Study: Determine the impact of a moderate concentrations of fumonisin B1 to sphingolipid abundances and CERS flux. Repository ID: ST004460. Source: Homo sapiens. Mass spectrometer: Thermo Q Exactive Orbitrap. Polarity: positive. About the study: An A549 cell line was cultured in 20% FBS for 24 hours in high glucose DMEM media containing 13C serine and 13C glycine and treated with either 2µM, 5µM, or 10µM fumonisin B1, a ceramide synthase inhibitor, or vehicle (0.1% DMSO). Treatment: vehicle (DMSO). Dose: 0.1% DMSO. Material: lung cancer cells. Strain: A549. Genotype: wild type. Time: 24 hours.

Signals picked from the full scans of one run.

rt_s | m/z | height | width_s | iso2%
659 | 928.591 | 4.4e6 | 4 | -
659 | 647.422 | 2.7e6 | 4 | 13
659 | 693.600 | 1.1e7 | 5 | 11
659 | 778.538 | 8.9e6 | 7 | -
659 | 675.590 | 8.7e6 | 5 | 10
659 | 805.575 | 5.3e6 | 5 | 14
659 | 513.537 | 3.6e6 | 5 | 10
659 | 1652.095 | 2.3e6 | 5 | 53
661 | 627.535 | 1.2e8 | 6 | 10
661 | 904.591 | 9.2e7 | 6 | 15
661 | 887.564 | 4.0e7 | 6 | 15
661 | 692.522 | 2.2e7 | 5 | 10
661 | 1791.149 | 7.8e6 | 4 | 59
661 | 1774.121 | 3.0e6 | 5 | 78
662 | 909.546 | 7.7e6 | 8 | 15
662 | 839.553 | 6.2e6 | 7 | -
662 | 774.281 | 4.7e6 | 4 | -
662 | 649.401 | 2.8e6 | 4 | 9
663 | 531.408 | 2.9e6 | 5 | -
663 | 1678.111 | 2.6e6 | 6 | 46
663 | 632.276 | 1.6e7 | 4 | 4
663 | 620.566 | 8.1e6 | 9 | 9
663 | 809.606 | 3.6e6 | 5 | 14
663 | 649.303 | 3.5e6 | 4 | -
663 | 789.547 | 2.7e6 | 12 | -
664 | 754.538 | 2.3e7 | 5 | 11
664 | 1702.111 | 3.8e6 | 5 | 56
664 | 730.538 | 9.3e7 | 12 | 10
665 | 815.553 | 3.4e7 | 6 | 11
665 | 791.553 | 1.5e7 | 11 | 13
665 | 812.544 | 7.4e6 | 6 | 52
665 | 788.543 | 4.0e6 | 12 | -
666 | 873.622 | 4.2e6 | 5 | 14
666 | 856.595 | 2.3e6 | 5 | 13
666 | 759.337 | 2.2e6 | 5 | -
666 | 664.527 | 9.6e6 | 5 | 9
666 | 742.311 | 6.5e6 | 5 | 5
667 | 752.520 | 2.4e6 | 10 | -
667 | 930.607 | 4.9e6 | 5 | 18
667 | 913.580 | 2.1e6 | 4 | 16
668 | 804.554 | 1.3e7 | 7 | 13
668 | 653.550 | 6.2e6 | 6 | 9
668 | 776.543 | 2.3e6 | 6 | 33
669 | 781.575 | 8.7e6 | 5 | 12
669 | 808.570 | 8.1e6 | 6 | 13
669 | 779.554 | 6.6e6 | 6 | -
669 | 591.535 | 3.0e6 | 8 | 11
669 | 776.297 | 3.0e6 | 4 | -
670 | 718.538 | 3.9e7 | 8 | 11
670 | 841.569 | 3.6e6 | 5 | 14
670 | 740.520 | 2.4e6 | 7 | -
671 | 723.569 | 5.8e7 | 5 | 10
671 | 596.566 | 1.7e7 | 5 | 8
671 | 785.606 | 6.1e6 | 4 | 11
671 | 831.591 | 2.9e6 | 5 | 19
672 | 742.311 | 1.4e7 | 4 | -
673 | 646.581 | 2.6e6 | 10 | -
674 | 681.522 | 5.2e6 | 5 | 7
674 | 690.543 | 3.8e6 | 8 | 13
674 | 1592.146 | 2.4e6 | 4 | 65
674 | 703.575 | 5.1e8 | 5 | 44
674 | 725.556 | 2.0e7 | 5 | 40
674 | 1406.143 | 1.1e7 | 4 | -
675 | 930.606 | 2.5e6 | 5 | -
676 | 817.569 | 8.5e6 | 7 | -
676 | 854.569 | 5.6e6 | 5 | 18
676 | 1483.121 | 3.0e6 | 4 | 66
676 | 814.560 | 2.5e6 | 6 | -
676 | 1409.106 | 9.1e6 | 4 | 76
676 | 767.554 | 2.8e6 | 5 | -
677 | 728.520 | 1.7e7 | 5 | -
677 | 1486.085 | 7.0e6 | 4 | 43
677 | 1436.069 | 2.9e6 | 4 | -
677 | 802.535 | 2.8e6 | 6 | -
677 | 1462.085 | 2.1e6 | 5 | -
678 | 706.538 | 4.5e8 | 6 | 10
678 | 780.553 | 8.6e7 | 6 | 12
678 | 1412.070 | 1.5e7 | 4 | 40
678 | 1595.110 | 3.0e6 | 4 | 53
679 | 629.550 | 2.7e7 | 5 | 9
679 | 906.606 | 1.8e7 | 5 | 15
679 | 889.580 | 8.2e6 | 5 | 17
679 | 882.607 | 1.1e7 | 5 | 14
679 | 830.569 | 7.7e6 | 7 | -
679 | 743.314 | 6.5e6 | 5 | -
679 | 865.580 | 5.7e6 | 5 | 24
679 | 911.562 | 2.4e6 | 4 | -
679 | 887.562 | 2.2e6 | 5 | -
680 | 768.554 | 9.0e6 | 6 | 13
680 | 738.506 | 5.8e6 | 5 | 36
681 | 1682.142 | 2.8e6 | 5 | 44
681 | 1658.143 | 2.4e6 | 4 | 42
681 | 605.550 | 4.4e7 | 7 | 9
681 | 744.553 | 2.5e7 | 10 | -
682 | 793.569 | 1.0e8 | 6 | 12
682 | 790.559 | 3.3e7 | 6 | 34
682 | 1586.132 | 6.5e6 | 4 | 44
682 | 1583.122 | 3.9e6 | 4 | 79
682 | 834.585 | 2.9e6 | 5 | 18
682 | 815.550 | 6.8e6 | 7 | -
682 | 880.584 | 3.1e6 | 4 | -
683 | 756.553 | 5.0e7 | 7 | 11
683 | 738.646 | 4.0e7 | 5 | 10
683 | 655.566 | 6.1e6 | 5 | 10
683 | 536.165 | 5.3e6 | 5 | 28
683 | 932.622 | 4.9e6 | 5 | -
683 | 756.326 | 4.6e6 | 4 | -
683 | 822.754 | 4.5e6 | 13 | -
683 | 525.537 | 4.4e7 | 4 | 6
683 | 543.547 | 1.7e7 | 4 | 7
683 | 729.591 | 1.2e7 | 4 | 18
683 | 565.529 | 3.5e6 | 5 | -
683 | 507.526 | 3.1e6 | 4 | -
683 | 524.531 | 2.8e6 | 5 | -
683 | 812.541 | 2.3e6 | 7 | 44
683 | 740.558 | 2.2e6 | 5 | -
684 | 758.285 | 7.2e6 | 9 | -
684 | 1525.116 | 5.0e6 | 6 | 68
685 | 1439.089 | 5.1e6 | 6 | -
685 | 1488.100 | 3.2e6 | 6 | -
685 | 823.757 | 3.1e6 | 9 | -
686 | 732.272 | 4.0e7 | 4 | 4
686 | 742.310 | 2.3e7 | 4 | -
686 | 856.585 | 1.5e7 | 5 | 18
686 | 749.296 | 1.3e7 | 4 | 7
686 | 759.337 | 7.1e6 | 5 | 8
686 | 843.585 | 4.0e6 | 5 | 16
686 | 369.351 | 3.5e6 | 4 | -
686 | 754.252 | 2.2e6 | 4 | -
686 | 792.328 | 2.2e6 | 3 | -
686 | 732.554 | 1.5e9 | 8 | 12
686 | 1464.100 | 1.1e8 | 6 | 42
686 | 754.535 | 4.3e7 | 8 | -
686 | 1438.084 | 5.5e6 | 5 | -
686 | 765.525 | 4.8e6 | 5 | -
686 | 766.528 | 3.8e6 | 6 | -
686 | 896.770 | 3.1e6 | 9 | -
686 | 521.529 | 2.7e6 | 3 | -
686 | 1496.069 | 2.2e6 | 5 | -
687 | 770.569 | 6.8e6 | 10 | 18
687 | 549.488 | 4.2e6 | 7 | -
687 | 643.566 | 3.2e6 | 5 | -
687 | 920.622 | 2.4e6 | 4 | -
687 | 1440.146 | 2.4e6 | 5 | -
688 | 707.597 | 6.7e7 | 5 | 9
688 | 705.591 | 6.0e7 | 5 | -
688 | 690.507 | 1.1e7 | 7 | 36
688 | 770.509 | 3.9e6 | 8 | -
688 | 1437.137 | 2.4e6 | 5 | -
688 | 908.622 | 2.3e6 | 7 | -
689 | 631.566 | 3.5e6 | 9 | -
689 | 1439.143 | 3.1e6 | 5 | -
689 | 1452.101 | 2.6e6 | 9 | 42
689 | 756.541 | 2.2e6 | 5 | -
689 | 1466.910 | 3.2e6 | 4 | 87
689 | 794.262 | 3.1e6 | 8 | -
690 | 1483.940 | 3.3e6 | 4 | 86
690 | 811.289 | 2.2e6 | 9 | -
691 | 774.280 | 1.0e7 | 5 | 7
691 | 1538.116 | 7.1e6 | 5 | -
691 | 717.591 | 6.3e6 | 5 | 44
691 | 791.307 | 5.4e6 | 5 | 10
691 | 809.578 | 2.9e6 | 5 | -
691 | 796.261 | 2.6e6 | 5 | -
691 | 746.286 | 2.5e7 | 5 | 4
691 | 1490.116 | 2.4e7 | 5 | 44
691 | 763.312 | 3.9e6 | 4 | -
692 | 828.551 | 4.3e6 | 5 | -
692 | 806.569 | 1.1e8 | 5 | 13
692 | 819.585 | 3.4e6 | 8 | -
693 | 781.555 | 1.1e7 | 9 | -
693 | 720.554 | 6.8e7 | 5 | 10
693 | 764.558 | 8.8e6 | 5 | -
694 | 764.522 | 1.6e7 | 5 | 26
694 | 1514.116 | 8.5e6 | 5 | -
694 | 1478.117 | 3.6e6 | 5 | 55
694 | 623.503 | 2.6e6 | 5 | -
694 | 716.522 | 2.3e7 | 8 | -
694 | 575.503 | 5.5e6 | 8 | -
694 | 1588.131 | 2.3e6 | 4 | -
695 | 758.569 | 5.9e8 | 9 | 12
695 | 782.569 | 4.8e8 | 5 | -
695 | 780.551 | 2.5e7 | 9 | -
695 | 804.551 | 1.9e7 | 5 | -
695 | 1564.132 | 1.5e7 | 5 | 48
695 | 682.290 | 4.4e6 | 5 | -
695 | 1474.082 | 3.3e6 | 6 | 65
695 | 1502.116 | 3.0e6 | 5 | -
695 | 796.524 | 2.3e6 | 9 | -
695 | 660.308 | 7.9e7 | 5 | 4
695 | 1540.132 | 2.8e7 | 5 | 48
695 | 1516.131 | 2.1e7 | 7 | 41
695 | 785.578 | 1.1e7 | 5 | -
695 | 1504.074 | 3.4e6 | 4 | 41
695 | 720.365 | 2.7e6 | 5 | -
696 | 677.334 | 1.9e7 | 4 | 5
696 | 690.543 | 1.0e7 | 6 | -
696 | 1480.075 | 5.2e6 | 4 | 39
696 | 1522.083 | 2.9e6 | 6 | 109
697 | 722.512 | 4.6e7 | 5 | 14
697 | 1498.084 | 5.8e6 | 5 | 73
697 | 581.493 | 2.7e6 | 6 | -
697 | 756.327 | 2.5e6 | 4 | -
697 | 576.506 | 2.3e6 | 8 | -
697 | 740.523 | 4.5e7 | 5 | 47
697 | 599.503 | 9.4e6 | 5 | 11
697 | 718.529 | 7.0e6 | 8 | -
698 | 766.574 | 1.3e7 | 5 | 13
698 | 854.567 | 2.7e6 | 5 | -
698 | 842.304 | 2.6e6 | 13 | -
698 | 762.504 | 2.5e6 | 5 | -
698 | 788.295 | 2.2e6 | 4 | -
699 | 832.585 | 5.7e7 | 6 | 16
699 | 1590.147 | 3.8e6 | 8 | -
699 | 710.512 | 2.6e6 | 5 | -
699 | 692.559 | 2.7e7 | 5 | 9
699 | 1528.131 | 2.6e6 | 5 | -
699 | 882.601 | 2.1e6 | 8 | -
700 | 1504.132 | 5.8e6 | 5 | 52
700 | 657.581 | 2.9e6 | 5 | 15
700 | 790.538 | 1.3e7 | 5 | 34
701 | 746.570 | 2.5e8 | 6 | 12
701 | 830.567 | 1.3e7 | 6 | -
701 | 1567.151 | 6.9e6 | 6 | -
701 | 1493.134 | 2.9e6 | 6 | -
701 | 808.585 | 3.2e8 | 6 | 14
701 | 751.601 | 7.8e7 | 5 | 10
701 | 1554.148 | 8.0e6 | 4 | 47
701 | 1616.163 | 5.4e6 | 4 | 54
701 | 1592.162 | 5.0e6 | 7 | 44
701 | 1530.147 | 3.6e6 | 8 | -
701 | 1559.178 | 2.9e6 | 4 | 56
701 | 750.595 | 2.8e6 | 5 | -
701 | 1525.101 | 2.2e6 | 7 | -
702 | 1574.115 | 3.2e6 | 5 | 77
702 | 1512.100 | 2.6e6 | 5 | -
703 | 709.554 | 1.1e7 | 5 | 11
703 | 1531.151 | 3.5e6 | 7 | -
703 | 766.538 | 8.6e7 | 5 | 42
703 | 625.519 | 1.4e7 | 5 | 10
703 | 792.590 | 8.0e6 | 6 | 16
703 | 788.520 | 4.0e6 | 6 | -
703 | 1532.068 | 3.0e6 | 4 | 105
703 | 704.523 | 3.0e6 | 7 | -
703 | 1550.114 | 2.9e6 | 6 | 86
703 | 568.535 | 2.4e6 | 4 | -
704 | 858.601 | 5.6e6 | 8 | 19
705 | 742.538 | 1.6e7 | 7 | 28
705 | 674.512 | 1.0e7 | 6 | 14
705 | 601.519 | 3.4e6 | 7 | -
706 | 784.585 | 2.1e8 | 9 | 13
706 | 716.559 | 3.1e7 | 7 | -
706 | 1484.921 | 6.7e6 | 4 | 76
706 | 740.556 | 3.4e6 | 8 | -
706 | 736.528 | 2.3e6 | 5 | -
706 | 731.607 | 3.0e7 | 5 | 37
706 | 820.585 | 3.5e6 | 14 | -
706 | 849.290 | 3.3e6 | 4 | -
706 | 856.583 | 2.5e6 | 8 | -
707 | 772.585 | 9.8e7 | 7 | 12
707 | 790.574 | 1.1e7 | 5 | -
707 | 832.264 | 7.8e6 | 4 | 8
707 | 1194.819 | 7.1e6 | 5 | 32
707 | 794.568 | 4.5e6 | 6 | -
708 | 1518.148 | 8.7e6 | 5 | -
708 | 520.509 | 4.6e6 | 5 | -
709 | 730.539 | 5.8e6 | 6 | -
709 | 1506.148 | 5.1e6 | 5 | 51
709 | 522.516 | 2.6e6 | 5 | -
709 | 1500.097 | 2.4e6 | 5 | -
709 | 756.551 | 2.4e7 | 5 | -
709 | 1452.137 | 4.7e6 | 4 | 45
710 | 734.570 | 6.6e8 | 5 | 12
710 | 718.575 | 8.4e7 | 8 | 9
710 | 748.527 | 6.2e7 | 4 | 19
710 | 1468.133 | 2.2e7 | 4 | 49
710 | 1482.091 | 7.7e6 | 4 | -
710 | 792.554 | 3.7e6 | 8 | -
710 | 770.510 | 2.4e6 | 5 | -
710 | 821.602 | 2.3e6 | 6 | -
710 | 796.585 | 1.4e7 | 9 | -
710 | 607.508 | 3.0e6 | 4 | -
711 | 665.583 | 5.6e6 | 5 | 11
711 | 1568.160 | 4.4e6 | 15 | -
711 | 1500.143 | 3.1e6 | 4 | -
711 | 692.522 | 2.3e6 | 5 | 43
711 | 766.574 | 6.2e7 | 4 | -
711 | 834.601 | 5.0e7 | 9 | 16
711 | 704.559 | 4.6e6 | 5 | -
711 | 788.557 | 2.1e6 | 4 | -
712 | 1458.091 | 9.3e6 | 4 | 51
712 | 754.538 | 4.5e6 | 5 | -
712 | 846.279 | 4.3e6 | 4 | -
712 | 1468.926 | 3.5e6 | 4 | 76
712 | 1485.954 | 3.3e6 | 4 | 91
712 | 1472.048 | 3.2e6 | 4 | 67
712 | 766.677 | 1.3e7 | 4 | 12
712 | 742.574 | 1.2e7 | 6 | -
713 | 724.528 | 2.5e8 | 4 | 17
713 | 1494.148 | 1.7e7 | 4 | 45
713 | 1448.048 | 1.6e7 | 3 | 59
713 | 583.508 | 1.4e7 | 4 | 10
713 | 746.510 | 7.6e6 | 4 | -
713 | 816.590 | 3.6e6 | 4 | -
713 | 1526.156 | 3.5e6 | 3 | -
713 | 1478.153 | 2.9e6 | 5 | 44
713 | 1502.152 | 2.4e6 | 7 | -
713 | 610.184 | 1.4e7 | 4 | 32
713 | 1544.161 | 6.0e6 | 8 | -
713 | 1508.106 | 4.7e6 | 5 | -
713 | 706.574 | 4.7e6 | 4 | -
713 | 1594.178 | 3.1e6 | 5 | -
713 | 1533.165 | 2.3e6 | 7 | -
714 | 768.589 | 5.2e7 | 5 | 12
714 | 1484.105 | 6.3e7 | 4 | 50
714 | 744.591 | 2.1e7 | 9 | -
714 | 568.297 | 2.2e6 | 461 | -
715 | 1528.169 | 7.2e6 | 5 | 46
715 | 700.528 | 6.2e6 | 10 | 16
715 | 777.327 | 2.3e8 | 5 | 5
715 | 553.568 | 1.1e7 | 5 | 8
715 | 798.540 | 5.2e6 | 8 | -
716 | 760.585 | 2.6e9 | 7 | 13
716 | 760.303 | 6.6e8 | 5 | 5
716 | 1520.163 | 2.3e8 | 5 | 48
716 | 1519.597 | 2.6e7 | 4 | 20
716 | 820.359 | 2.3e7 | 5 | 8
716 | 1536.623 | 2.1e7 | 4 | 21
716 | 774.542 | 7.5e6 | 5 | 22
716 | 571.579 | 5.0e6 | 6 | -
716 | 1504.167 | 3.6e6 | 6 | 41
716 | 1534.121 | 3.2e6 | 7 | -
716 | 1461.107 | 3.1e6 | 7 | -
716 | 1900.953 | 2.3e6 | 3 | -
716 | 782.566 | 5.9e7 | 8 | -
716 | 822.601 | 5.2e6 | 10 | 21
716 | 818.607 | 4.4e6 | 7 | -
716 | 1151.866 | 3.5e6 | 4 | -
716 | 1552.170 | 3.1e6 | 6 | -
716 | 746.596 | 2.8e6 | 8 | -
716 | 798.257 | 2.5e6 | 6 | -
716 | 1900.456 | 2.4e6 | 3 | -
716 | 1442.058 | 2.2e6 | 5 | 74
717 | 1478.116 | 2.1e7 | 4 | 76
717 | 792.590 | 1.8e7 | 11 | -
717 | 782.283 | 1.3e7 | 7 | 7
717 | 1570.178 | 6.1e6 | 9 | -
717 | 1541.578 | 4.6e6 | 5 | 25
717 | 1514.135 | 2.2e6 | 7 | -
717 | 771.575 | 2.4e6 | 5 | -
718 | 718.538 | 6.1e7 | 5 | 39
718 | 577.519 | 1.7e7 | 6 | 8
718 | 1151.366 | 2.2e6 | 6 | -
719 | 1510.122 | 1.7e7 | 4 | 68
719 | 860.616 | 8.1e6 | 7 | 20
719 | 740.521 | 2.6e6 | 5 | -
719 | 1508.158 | 2.3e6 | 8 | -
719 | 748.585 | 2.3e7 | 11 | -
719 | 1468.074 | 3.6e6 | 4 | 77
719 | 1555.188 | 3.2e6 | 5 | -
720 | 750.544 | 7.9e7 | 5 | 19
720 | 609.524 | 4.1e6 | 5 | -
720 | 772.525 | 2.9e6 | 4 | -
720 | 735.628 | 2.1e6 | 5 | -
720 | 551.632 | 3.7e6 | 7 | -
720 | 730.574 | 2.9e6 | 8 | -
721 | 774.317 | 2.3e8 | 4 | 5
721 | 794.605 | 4.4e7 | 5 | 16
721 | 732.591 | 8.3e6 | 7 | -
721 | 1536.138 | 6.9e6 | 4 | 55
721 | 1547.628 | 6.6e6 | 4 | 19
721 | 1533.612 | 5.2e6 | 4 | 27
721 | 1554.186 | 3.8e6 | 4 | -
721 | 1550.639 | 2.9e6 | 5 | 38
721 | 816.588 | 2.6e6 | 5 | -
721 | 1594.179 | 2.5e6 | 5 | -
721 | 1563.210 | 2.5e6 | 6 | 63
721 | 791.343 | 4.3e7 | 4 | 4
721 | 796.299 | 7.1e6 | 4 | -
721 | 834.375 | 2.9e6 | 5 | -
721 | 1580.201 | 2.9e6 | 4 | 43
722 | 550.629 | 9.9e6 | 7 | -
722 | 824.556 | 3.3e6 | 5 | -
722 | 802.626 | 2.3e6 | 5 | -
722 | 786.601 | 1.0e9 | 6 | 14
722 | 803.632 | 6.5e7 | 5 | 11
722 | 1572.195 | 4.4e7 | 5 | 49
722 | 834.601 | 4.1e7 | 5 | -
722 | 1546.180 | 4.0e7 | 5 | 53
722 | 808.583 | 3.5e7 | 6 | -
722 | 798.600 | 1.2e7 | 9 | -
722 | 1504.132 | 9.2e6 | 5 | 75
722 | 1595.182 | 2.7e6 | 6 | -
722 | 1495.094 | 2.1e6 | 9 | -
723 | 1530.146 | 1.5e7 | 5 | 65
723 | 1589.226 | 4.4e6 | 4 | 58
723 | 1620.195 | 3.3e6 | 7 | -
723 | 792.554 | 1.2e7 | 5 | 63
724 | 744.554 | 1.2e8 | 6 | 24
724 | 603.535 | 2.3e7 | 6 | 9
